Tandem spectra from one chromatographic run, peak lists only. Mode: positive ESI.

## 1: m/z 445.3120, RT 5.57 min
- 445.3092,100
- 442.8352,7
- 436.2394,6
- 426.3178,9
- 382.9107,7
- 377.9690,6
- 374.0593,6
- 319.9987,7
- 263.2446,8
- 155.0614,6

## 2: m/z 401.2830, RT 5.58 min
- 401.2820,100
- 399.3045,20
- 391.7953,7
- 383.3205,8
- 340.2557,7
- 255.1665,7
- 181.0826,8
- 162.1353,10
- 147.1170,7
- 119.0838,7

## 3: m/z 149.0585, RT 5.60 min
- 149.0585,100
- 134.0251,5
- 132.0521,9
- 130.0542,11
- 126.0060,8
- 122.0077,7
- 105.0337,26

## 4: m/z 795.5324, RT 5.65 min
- 795.5369,100
- 722.1790,4
- 621.4032,4
- 608.2863,6
- 489.2708,4
- 430.8820,4
- 314.9325,4
- 286.0725,4
- 235.1638,4
- 147.0508,4

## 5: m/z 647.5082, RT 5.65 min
- 644.0056,16
- 621.3265,12
- 616.3097,26
- 598.2944,13
- 558.2761,13
- 557.2746,30
- 539.2753,15
- 456.5558,12
- 337.1048,100
- 272.9677,12

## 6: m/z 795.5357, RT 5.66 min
- 795.5374,100
- 792.9420,3
- 792.5927,3
- 750.9808,2
- 699.8637,2
- 320.9286,3
- 299.1385,3
- 258.9503,3
- 200.0460,2
- 173.8289,3

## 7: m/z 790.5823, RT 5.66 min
- 790.5800,100
- 775.5838,38
- 720.9166,27
- 479.9119,25
- 257.0532,24
- 189.9237,26
- 159.1355,29
- 156.0332,29
- 117.0927,39
- 101.0553,24

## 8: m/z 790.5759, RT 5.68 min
- 790.5781,100
- 773.5609,40
- 703.0599,22
- 603.4211,20
- 299.1314,24
- 184.0650,21
- 175.1292,23
- 117.0910,32
- 104.1046,22
- 90.9718,20

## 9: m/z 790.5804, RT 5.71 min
- 790.5876,100
- 726.0645,24
- 662.0151,27
- 526.0350,22
- 373.2093,24
- 291.2114,20
- 230.9987,23
- 184.0711,42
- 180.1030,27
- 117.0860,48

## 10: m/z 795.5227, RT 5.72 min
- 791.7033,81
- 791.5885,94
- 735.7487,100
- 695.2250,89
- 482.1766,81
- 312.8868,81
- 178.0059,81
- 176.0006,92
- 164.9240,89
- 134.0962,86

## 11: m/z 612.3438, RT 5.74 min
- 612.3485,100
- 527.2820,13
- 378.8582,10
- 365.1347,9
- 314.2784,11
- 313.2728,45
- 220.1181,11
- 202.1047,90
- 142.9299,14
- 100.1141,10

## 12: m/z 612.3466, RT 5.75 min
- 612.3444,93
- 594.3390,18
- 528.2703,9
- 527.2678,14
- 313.2755,64
- 203.1078,18
- 202.1064,100
- 184.0928,14
- 166.0870,21
- 142.9385,25

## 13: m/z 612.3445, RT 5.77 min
- 612.3476,100
- 576.3340,16
- 546.3151,12
- 527.2742,14
- 314.2704,13
- 313.2743,36
- 203.1119,17
- 202.1079,66
- 184.0932,30
- 142.9378,17

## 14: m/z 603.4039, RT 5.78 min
- 603.3995,100
- 601.7213,13
- 557.2787,15
- 539.2637,12
- 538.5635,11
- 341.3040,11
- 303.1469,17
- 243.1495,11
- 172.9368,10
- 102.0707,13

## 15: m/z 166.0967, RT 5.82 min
- 166.0952,100
- 150.0629,6
- 149.0674,6
- 147.0486,8
- 125.0755,17
- 124.0863,14
- 121.1027,7
- 102.9699,14
- 84.9599,7
- 83.0615,6

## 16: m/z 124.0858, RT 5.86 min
- 124.0866,100
- 108.0406,2
- 107.0595,3
- 84.0414,6

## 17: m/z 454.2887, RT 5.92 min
- 454.2916,47
- 452.3091,13
- 436.2821,17
- 404.9520,10
- 393.2353,10
- 366.2578,10
- 314.3292,10
- 313.2713,100
- 282.2804,46
- 242.2916,8

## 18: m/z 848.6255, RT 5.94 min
- 848.6214,100
- 669.9854,45
- 609.8668,50
- 510.0350,42
- 503.0958,41
- 338.8046,47
- 291.2188,45
- 215.0260,41
- 117.0931,42
- 99.0812,45

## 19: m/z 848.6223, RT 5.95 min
- 848.6235,100
- 845.8716,24
- 831.5898,34
- 809.0468,35
- 644.3204,25
- 518.1119,22
- 395.8306,34
- 368.3424,23
- 333.2000,23
- 117.0926,62

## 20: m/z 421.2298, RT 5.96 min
- 421.2261,100
- 419.1813,43
- 419.1437,11
- 333.8986,4
- 321.3045,4
- 321.1407,20
- 288.9122,4
- 252.2679,8
- 218.0024,5
- 146.9854,4

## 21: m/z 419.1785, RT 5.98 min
- 419.1790,100
- 417.2900,16
- 373.2506,10
- 355.2135,9
- 321.1409,22
- 299.1501,14
- 289.2071,12
- 285.1227,15
- 275.1849,10
- 213.0813,10

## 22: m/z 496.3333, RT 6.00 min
- 496.3375,39
- 486.5235,4
- 437.2001,5
- 313.2676,7
- 304.1064,4
- 290.8762,5
- 185.0735,9
- 184.0728,100
- 184.0434,5
- 124.9963,8

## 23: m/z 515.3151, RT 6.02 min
- 515.3167,100
- 513.2979,9
- 479.3282,4
- 377.2035,5
- 357.2466,6
- 355.0799,6
- 280.8605,5
- 256.2595,5
- 178.0380,8
- 97.1005,5

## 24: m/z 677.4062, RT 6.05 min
- 677.4030,100
- 632.3884,12
- 631.3959,13
- 539.5192,13
- 401.2148,10
- 379.2062,10
- 365.1429,13
- 338.1244,9
- 306.7299,11
- 80.0519,10

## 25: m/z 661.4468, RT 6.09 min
- 661.4478,100
- 649.3506,9
- 523.5326,11
- 522.5185,11
- 433.2229,9
- 332.2966,9
- 324.9938,9
- 314.9072,9
- 283.1162,13
- 133.0925,10

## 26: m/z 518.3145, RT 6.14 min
- 518.3138,100
- 516.3218,15
- 515.3207,27
- 460.2559,14
- 459.2480,35
- 231.0646,9
- 184.0570,12
- 146.9817,10
- 104.1035,24
- 86.0947,13

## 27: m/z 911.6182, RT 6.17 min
- 911.6237,100
- 907.6779,7
- 852.9124,6
- 722.9905,7
- 567.1637,6
- 512.3638,7
- 482.9503,6
- 468.2251,6
- 313.2720,6
- 185.9231,6

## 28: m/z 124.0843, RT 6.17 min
- 124.0875,100
- 123.0938,18
- 123.0767,5
- 123.0575,2

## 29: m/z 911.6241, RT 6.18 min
- 911.6186,100
- 907.6664,6
- 703.1755,5
- 483.8475,4
- 454.2842,6
- 454.1599,5
- 437.2037,5
- 339.2969,5
- 337.1172,5
- 233.1735,4

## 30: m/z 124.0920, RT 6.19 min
- 79.0535,100

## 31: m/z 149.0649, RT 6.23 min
- 132.0955,21
- 124.9659,28
- 105.0336,100
- 91.0602,23

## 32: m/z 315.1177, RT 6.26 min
- 313.2786,8
- 313.1571,8
- 296.3002,6
- 222.9907,6
- 209.0821,6
- 150.0643,17
- 149.0588,100
- 149.0342,7
- 148.9479,6
- 105.0322,23

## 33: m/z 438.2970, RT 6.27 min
- 438.2941,100
- 420.2890,8
- 391.2231,5
- 371.2478,6
- 299.2710,7
- 289.1967,7
- 284.2982,14
- 266.2805,27
- 237.2252,6
- 198.0461,8

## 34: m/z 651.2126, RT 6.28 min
- 642.4802,11
- 543.0635,10
- 516.7766,11
- 508.5068,21
- 338.1010,25
- 337.1057,100
- 217.9809,14
- 175.1361,10
- 140.0630,10
- 120.9871,10

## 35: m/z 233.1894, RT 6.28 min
- 233.1877,100
- 218.1762,11
- 217.1590,19
- 211.9351,5
- 210.9520,5
- 201.0019,7
- 174.0855,5
- 150.0577,8
- 119.0875,5
- 112.9848,6

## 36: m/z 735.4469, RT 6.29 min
- 735.4454,100
- 733.3378,7
- 731.6168,6
- 728.1646,6
- 689.4725,8
- 689.4365,10
- 633.9206,9
- 559.8687,7
- 333.1277,7
- 184.0714,10

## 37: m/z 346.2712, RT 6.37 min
- 346.2697,100
- 344.1258,7
- 252.7473,9
- 251.1645,9
- 227.1847,8
- 200.0766,9
- 179.1442,9
- 149.0104,9
- 81.0689,9
- 76.0383,10

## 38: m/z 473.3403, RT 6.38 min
- 388.2397,54
- 353.0764,75
- 282.8759,54
- 249.1775,58
- 228.9510,67
- 220.9380,58
- 175.1363,77
- 163.1155,100
- 119.0851,60
- 115.0767,62

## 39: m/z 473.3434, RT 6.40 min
- 473.3448,100
- 470.3258,15
- 343.0220,12
- 340.0903,10
- 265.1778,10
- 206.0257,10
- 204.1537,9
- 157.1241,10
- 117.0952,10
- 84.9615,11

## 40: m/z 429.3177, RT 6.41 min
- 429.3186,100
- 427.3494,8
- 426.3487,13
- 354.2234,11
- 354.1708,7
- 330.0945,9
- 324.1724,8
- 243.1281,9
- 215.0416,8
- 165.0918,7

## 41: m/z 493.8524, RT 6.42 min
- 460.1406,10
- 402.6942,10
- 351.3272,10
- 313.2708,13
- 186.1201,24
- 185.0732,12
- 184.0729,100
- 177.1434,11
- 124.9994,16
- 104.1061,65

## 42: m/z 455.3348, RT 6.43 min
- 455.3297,100
- 393.2318,8
- 369.7956,9
- 337.1118,8
- 313.2734,41
- 282.2827,12
- 229.1193,9
- 153.0846,7
- 145.9973,7
- 137.0540,7

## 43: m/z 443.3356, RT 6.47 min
- 443.3348,100
- 441.2445,7
- 435.3291,9
- 405.4096,8
- 340.7024,11
- 250.9298,8
- 233.2002,9
- 151.0773,10
- 101.0716,8
- 84.0808,10

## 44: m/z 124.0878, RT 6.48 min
- 124.0861,100
- 109.0448,2
- 108.0640,2
- 102.9636,2
- 83.0601,2

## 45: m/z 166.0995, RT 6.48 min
- 166.0976,92
- 150.0667,6
- 148.0730,8
- 126.0975,5
- 124.0875,100
- 124.0649,9
- 119.0876,6
- 84.9605,13

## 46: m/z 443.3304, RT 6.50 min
- 443.3325,100
- 441.3743,19
- 441.2814,14
- 423.3603,22
- 229.1935,15
- 222.1916,14
- 221.1956,15
- 177.1649,14
- 135.1139,21
- 85.0321,22

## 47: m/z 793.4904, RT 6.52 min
- 793.4860,100
- 791.5395,12
- 790.5775,8
- 790.5257,14
- 790.4404,10
- 789.5333,13
- 739.1727,8
- 631.4324,8
- 226.1159,7
- 184.0774,7

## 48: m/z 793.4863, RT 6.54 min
- 793.4843,100
- 789.5442,13
- 747.4887,7
- 568.1776,7
- 538.5208,6
- 481.2541,6
- 430.2946,9
- 376.9359,8
- 215.1505,8
- 203.0125,5

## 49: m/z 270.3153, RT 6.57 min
- 270.3182,100
- 231.1289,13
- 200.0484,6
- 135.1180,8
- 135.0016,7
- 128.0602,7
- 99.9903,8
- 95.0789,7
- 85.0974,7
- 82.9434,7

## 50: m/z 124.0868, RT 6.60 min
- 124.0872,100
- 124.0396,5
- 123.0913,15
- 123.0574,5

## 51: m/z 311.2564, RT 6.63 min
- 311.2548,100
- 294.1698,9
- 268.0532,11
- 266.9793,11
- 215.1279,9
- 195.1088,9
- 192.9126,9
- 183.0674,8
- 169.0862,11
- 149.0563,12

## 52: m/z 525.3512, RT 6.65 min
- 525.3492,100
- 523.3669,12
- 509.4088,16
- 421.2649,10
- 342.3022,10
- 341.2998,10
- 340.2915,19
- 291.2097,10
- 117.0896,15
- 78.9522,11

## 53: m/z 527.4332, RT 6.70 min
- 525.8429,23
- 525.3494,51
- 509.4097,31
- 354.2968,18
- 341.3028,25
- 328.2036,22
- 327.2037,100
- 133.0868,50
- 89.0577,21
- 88.0418,30

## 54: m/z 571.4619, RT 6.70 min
- 571.4587,58
- 553.4256,25
- 371.2269,100
- 335.0800,20
- 314.2730,33
- 313.2759,76
- 261.0425,20
- 177.1156,30
- 133.0872,92
- 89.0612,62

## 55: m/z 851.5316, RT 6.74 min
- 851.5369,100
- 837.3428,9
- 832.8416,8
- 806.5370,16
- 805.5300,45
- 465.2468,9
- 377.2659,40
- 331.1716,8
- 140.0710,15
- 100.0846,8

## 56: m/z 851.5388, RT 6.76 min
- 851.5353,100
- 849.5695,8
- 847.5963,10
- 805.5242,10
- 588.5135,10
- 452.2771,8
- 378.2822,9
- 377.2636,12
- 299.1364,8
- 87.0508,8

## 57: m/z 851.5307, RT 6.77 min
- 851.5309,100
- 848.6141,6
- 848.5552,10
- 847.5826,8
- 806.5458,7
- 805.5374,14
- 716.0207,6
- 194.9891,6
- 185.0969,6
- 168.0790,10

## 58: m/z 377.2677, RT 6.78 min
- 377.2667,100
- 375.2327,9
- 335.2996,8
- 261.1289,10
- 258.8122,9
- 195.1206,15
- 177.1258,7
- 174.8185,8
- 129.0524,7
- 85.0278,8

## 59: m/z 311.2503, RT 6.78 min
- 309.3265,59
- 309.1307,70
- 271.0338,68
- 270.2800,65
- 269.9959,65
- 233.1494,65
- 213.0891,76
- 204.0264,65
- 121.0651,70
- 81.0692,100

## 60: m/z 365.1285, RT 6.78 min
- 365.1321,100
- 330.1681,7
- 252.8796,7
- 251.0513,17
- 162.1149,9
- 133.0864,8
- 119.0857,7
- 115.0535,7
- 83.0215,7
- 80.9488,7

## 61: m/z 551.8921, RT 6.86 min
- 404.8857,23
- 273.1893,58
- 244.1695,32
- 215.1430,43
- 197.0826,24
- 186.1241,57
- 175.1352,39
- 117.0919,100
- 101.0822,25
- 82.0363,22

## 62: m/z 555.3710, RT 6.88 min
- 555.3723,100
- 553.2539,19
- 547.0959,19
- 492.9478,13
- 347.1768,12
- 291.2079,16
- 291.1443,13
- 261.0138,14
- 168.9314,12
- 87.9814,15

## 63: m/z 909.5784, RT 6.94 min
- 909.5729,100
- 906.6291,8
- 905.6254,7
- 864.5708,16
- 863.5718,13
- 739.3917,8
- 245.1594,7
- 243.0279,8
- 184.0652,9
- 87.0445,12

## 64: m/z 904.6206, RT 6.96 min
- 904.6219,100
- 865.5735,14
- 863.5594,14
- 805.5217,12
- 634.7841,10
- 499.2860,14
- 396.2651,10
- 366.1410,12
- 261.1714,21
- 87.0460,26

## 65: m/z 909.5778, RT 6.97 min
- 909.5695,100
- 906.6246,12
- 905.6174,11
- 863.5687,11
- 863.5339,7
- 770.0210,7
- 630.8965,7
- 414.9294,9
- 145.0815,10
- 87.0456,14

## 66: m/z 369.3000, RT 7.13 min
- 369.2990,100
- 339.2886,4
- 329.0555,4
- 274.9229,4
- 261.8413,4
- 233.0344,6
- 227.1261,4
- 205.1929,4
- 184.0770,4
- 109.1215,5

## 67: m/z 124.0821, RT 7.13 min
- 112.0385,36
- 84.0434,100

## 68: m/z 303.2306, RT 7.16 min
- 303.2276,100
- 287.0716,8
- 283.0866,9
- 269.1702,6
- 195.0316,7
- 161.0871,10
- 153.0198,7
- 145.1019,6
- 123.0451,8
- 113.0607,8

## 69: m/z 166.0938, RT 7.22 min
- 148.0868,11
- 137.1116,5
- 125.0824,14
- 125.0686,12
- 124.0862,100
- 123.1200,7
- 123.0957,5
- 107.0626,5
- 84.9599,10
- 81.0704,12

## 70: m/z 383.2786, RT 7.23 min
- 383.2786,100
- 381.2985,8
- 381.1794,9
- 381.1419,16
- 345.2300,8
- 260.0059,11
- 213.1149,7
- 197.0760,8
- 169.0176,8
- 80.9481,9

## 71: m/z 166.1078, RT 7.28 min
- 149.0858,6
- 148.0881,8
- 138.0707,10
- 125.0688,18
- 124.0887,100
- 124.0588,9
- 122.0226,7
- 108.0078,10
- 104.0597,8
- 84.0403,9

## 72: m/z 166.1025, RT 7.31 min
- 166.0994,91
- 148.0829,6
- 134.0135,5
- 125.0827,5
- 124.0873,100
- 107.0877,5
- 107.0598,10
- 84.0639,5
- 82.0309,6
- 81.0469,5

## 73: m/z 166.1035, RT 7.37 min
- 152.0048,3
- 150.0813,3
- 149.8226,5
- 148.0900,4
- 125.0900,15
- 124.0871,100
- 120.0832,4
- 108.0459,5
- 107.0605,6
- 84.0465,10

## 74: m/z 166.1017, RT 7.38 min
- 151.0132,4
- 149.0691,5
- 148.0748,5
- 143.9957,4
- 125.0700,12
- 125.0317,5
- 124.0877,100
- 123.1057,7
- 108.0668,5
- 107.0600,5

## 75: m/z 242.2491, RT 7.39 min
- 242.2506,100
- 240.7303,11
- 226.1778,13
- 198.0982,11
- 175.9594,10
- 154.9315,8
- 111.0444,12

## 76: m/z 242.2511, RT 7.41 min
- 242.2487,100
- 224.2383,8
- 205.1360,12
- 202.2285,7
- 188.0974,7
- 173.0747,7
- 160.0893,6
- 155.9783,6
- 147.1145,8
- 110.0701,8

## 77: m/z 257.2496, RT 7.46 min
- 257.2520,100
- 208.0513,6
- 201.1914,7
- 115.0819,6
- 103.0763,14
- 95.0847,14
- 85.1016,10
- 83.0859,13
- 82.9424,6
- 81.0737,7

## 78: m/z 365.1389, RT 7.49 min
- 365.1404,100
- 363.1490,7
- 324.9996,8
- 315.3777,7
- 307.2749,8
- 218.9245,8
- 183.1142,8
- 170.0358,7
- 147.1157,9
- 87.0475,7

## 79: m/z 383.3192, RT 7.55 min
- 383.3152,100
- 381.4475,6
- 381.2032,9
- 322.2771,8
- 296.1314,8
- 262.9877,6
- 209.0827,6
- 189.0688,7
- 166.0465,7
- 143.0181,8

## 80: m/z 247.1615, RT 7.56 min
- 221.1513,6
- 206.1322,7
- 203.1374,7
- 190.0979,5
- 148.0929,9
- 125.8698,4
- 125.0925,15
- 124.0880,100
- 117.1557,5

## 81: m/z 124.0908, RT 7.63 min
- 124.0886,100
- 95.0877,1
- 84.0472,1
- 83.0599,1
- 80.0609,1

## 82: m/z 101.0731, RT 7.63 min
- 101.0723,100
- 100.5104,5
- 100.1141,19

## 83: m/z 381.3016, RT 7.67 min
- 379.1503,70
- 339.1884,70
- 338.3508,83
- 245.1968,100
- 232.8897,70
- 221.1807,83
- 205.0262,70
- 197.0766,67
- 145.0148,100
- 124.0507,78

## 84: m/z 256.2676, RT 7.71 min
- 256.2663,100
- 197.0973,4
- 175.0860,3
- 173.1725,4
- 162.1263,6
- 120.9893,6
- 85.0892,4
- 80.9475,4

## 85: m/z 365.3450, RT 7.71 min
- 347.1616,28
- 336.7758,33
- 223.1009,32
- 195.1255,21
- 184.8861,23
- 158.9720,36
- 151.0955,22
- 115.0327,33
- 109.1044,100
- 99.1198,53

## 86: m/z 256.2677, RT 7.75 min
- 256.2671,100
- 220.2092,7
- 189.0899,6
- 188.9308,7
- 173.1075,5
- 162.1171,9
- 130.1256,7
- 125.0363,7
- 95.0885,14
- 83.0865,5

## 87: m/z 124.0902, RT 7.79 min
- 124.0882,100
- 121.0749,1
- 116.9753,1
- 107.0600,1
- 95.0483,1
- 84.0434,1

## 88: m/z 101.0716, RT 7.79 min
- 101.0720,100
- 98.0076,5

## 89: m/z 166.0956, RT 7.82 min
- 149.1106,3
- 148.0874,4
- 125.0894,8
- 124.0882,100
- 123.0851,3
- 122.0707,3
- 121.0930,3
- 106.0673,3
- 103.0057,3
- 84.0499,5

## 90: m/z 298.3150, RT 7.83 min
- 298.3154,100
- 279.2411,13
- 236.1687,7
- 233.0287,7
- 208.9430,6
- 199.1063,9
- 184.8879,7
- 156.0718,5
- 146.1119,6
- 102.0953,6

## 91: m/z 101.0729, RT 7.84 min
- 101.0728,100
- 98.0130,7
- 89.0001,7
- 83.0885,10

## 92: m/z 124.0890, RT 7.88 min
- 124.0886,100
- 95.0624,1
- 83.0604,1

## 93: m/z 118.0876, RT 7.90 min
- 118.0865,100
- 100.1224,6

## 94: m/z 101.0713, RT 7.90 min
- 101.0730,100
- 98.0091,8
- 83.0887,10

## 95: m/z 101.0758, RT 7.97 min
- 101.0734,100
- 97.0111,4

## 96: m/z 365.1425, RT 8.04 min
- 365.1430,100
- 363.2694,5
- 285.9152,5
- 278.1513,4
- 265.2266,6
- 263.1380,4
- 233.1025,5
- 227.9608,4
- 226.9541,13
- 123.0569,6

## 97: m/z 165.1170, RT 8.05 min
- 165.1151,42
- 148.0886,8
- 147.0925,6
- 125.0887,11
- 124.0882,100
- 123.0969,5
- 123.0806,5
- 109.1027,6
- 83.0626,6
- 80.9495,8

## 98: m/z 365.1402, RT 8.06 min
- 365.1428,100
- 363.2216,7
- 363.1795,12
- 359.2527,6
- 305.1287,6
- 285.2891,8
- 219.0258,7
- 211.1013,8
- 90.9796,18
- 80.9536,9

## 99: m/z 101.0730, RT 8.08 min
- 101.0732,100
- 100.1141,20

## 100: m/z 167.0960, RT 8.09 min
- 151.1111,6
- 151.0141,10
- 150.0682,7
- 149.0861,8
- 125.0925,14
- 124.0893,100
- 123.0894,13
- 107.0683,7
- 85.0858,7
- 84.0574,7

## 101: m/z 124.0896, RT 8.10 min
- 124.0891,100
- 83.8698,1
- 83.0637,2

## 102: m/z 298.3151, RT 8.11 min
- 298.3112,100
- 280.1543,11
- 239.2434,11
- 235.1914,10
- 223.0981,6
- 221.1210,7
- 215.9493,8
- 214.1418,10
- 131.0879,10
- 123.1184,11

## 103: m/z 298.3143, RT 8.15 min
- 298.3166,100
- 283.1872,4
- 258.2878,3
- 252.8779,6
- 252.8565,4
- 184.8895,15
- 162.9132,5
- 139.0753,5
- 107.0918,3
- 103.0350,4

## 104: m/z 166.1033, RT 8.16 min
- 166.0993,100
- 149.0828,4
- 148.0951,4
- 126.0797,2
- 125.0772,5
- 124.0887,49
- 123.0944,2
- 107.0629,3
- 103.0400,2
- 81.0433,2

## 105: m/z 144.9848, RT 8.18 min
- 144.9850,23
- 131.9664,14
- 123.9667,8
- 121.9683,100
- 85.0277,4

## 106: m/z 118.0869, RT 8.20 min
- 118.1423,9
- 118.1228,21
- 118.0885,100
- 116.9760,10

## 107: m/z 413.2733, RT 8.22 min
- 413.2722,100
- 411.1575,9
- 397.8058,9
- 397.2896,9
- 301.1462,8
- 264.8537,8
- 227.9984,8
- 217.1644,8
- 216.9331,9
- 177.1741,10

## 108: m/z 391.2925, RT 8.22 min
- 389.2423,15
- 389.2135,6
- 347.0095,5
- 346.7617,5
- 167.0332,38
- 150.0227,17
- 149.0262,100
- 140.0645,6
- 123.0813,7
- 113.1405,11

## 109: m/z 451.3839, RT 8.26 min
- 451.3890,100
- 449.3852,12
- 449.2661,14
- 313.2772,9
- 280.8795,11
- 255.0216,13
- 199.1130,8
- 165.9267,8
- 105.0691,12
- 85.0287,11

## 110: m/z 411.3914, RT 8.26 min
- 409.2480,9
- 409.1492,6
- 296.9091,7
- 211.0485,6
- 208.9473,7
- 184.8850,10
- 140.0737,6
- 127.1143,6
- 109.1028,100
- 99.0244,8

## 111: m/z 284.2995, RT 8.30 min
- 284.2996,100
- 261.8969,7
- 249.8483,6
- 243.8775,6
- 235.8968,8
- 216.9264,11
- 197.0813,8
- 195.9919,9
- 83.0839,11
- 80.9517,13

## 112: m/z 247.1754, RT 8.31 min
- 244.0803,6
- 233.9109,7
- 206.1241,5
- 189.1169,7
- 187.0818,6
- 165.1172,8
- 162.9109,5
- 125.0900,12
- 124.0890,100
- 107.9734,8

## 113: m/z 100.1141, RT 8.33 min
- 100.1124,65
- 97.0054,52
- 89.0047,49
- 84.0899,32
- 83.0878,100

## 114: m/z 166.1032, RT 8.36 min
- 166.1012,100
- 150.0673,4
- 149.0839,4
- 131.1424,3
- 125.0948,9
- 125.0749,10
- 124.0891,83
- 107.0620,3
- 98.0303,3
- 84.0506,5

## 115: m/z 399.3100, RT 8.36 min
- 399.3153,100
- 397.1912,11
- 293.1872,8
- 286.8238,6
- 221.0827,6
- 202.1862,6
- 184.8944,6
- 181.0859,6
- 135.0067,8
- 82.9479,6

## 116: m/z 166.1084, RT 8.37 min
- 150.0717,3
- 149.0774,5
- 148.0876,6
- 125.0757,18
- 124.0892,100
- 123.0860,3
- 107.0613,6
- 97.0427,3
- 84.0454,4
- 82.0679,3

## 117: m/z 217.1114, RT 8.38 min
- 175.0822,22
- 157.0840,39
- 136.0919,37
- 119.0823,35
- 90.9797,100
- 82.9469,25
- 80.9501,54

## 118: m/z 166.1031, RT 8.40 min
- 166.1015,100
- 151.0157,3
- 149.0740,2
- 148.0878,9
- 125.0720,11
- 124.0897,84
- 108.9793,3
- 107.0629,3
- 83.9088,2
- 83.0617,4

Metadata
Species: Homo sapiens
Mass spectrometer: impact
Preparation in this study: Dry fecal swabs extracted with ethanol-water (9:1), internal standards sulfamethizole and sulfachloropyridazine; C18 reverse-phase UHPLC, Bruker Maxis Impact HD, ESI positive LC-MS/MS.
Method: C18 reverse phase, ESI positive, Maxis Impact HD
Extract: ethanol-water (9:1)
Clinical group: healthy
Time: day 12
Material: feces
Dataset: Malawi Legume Study
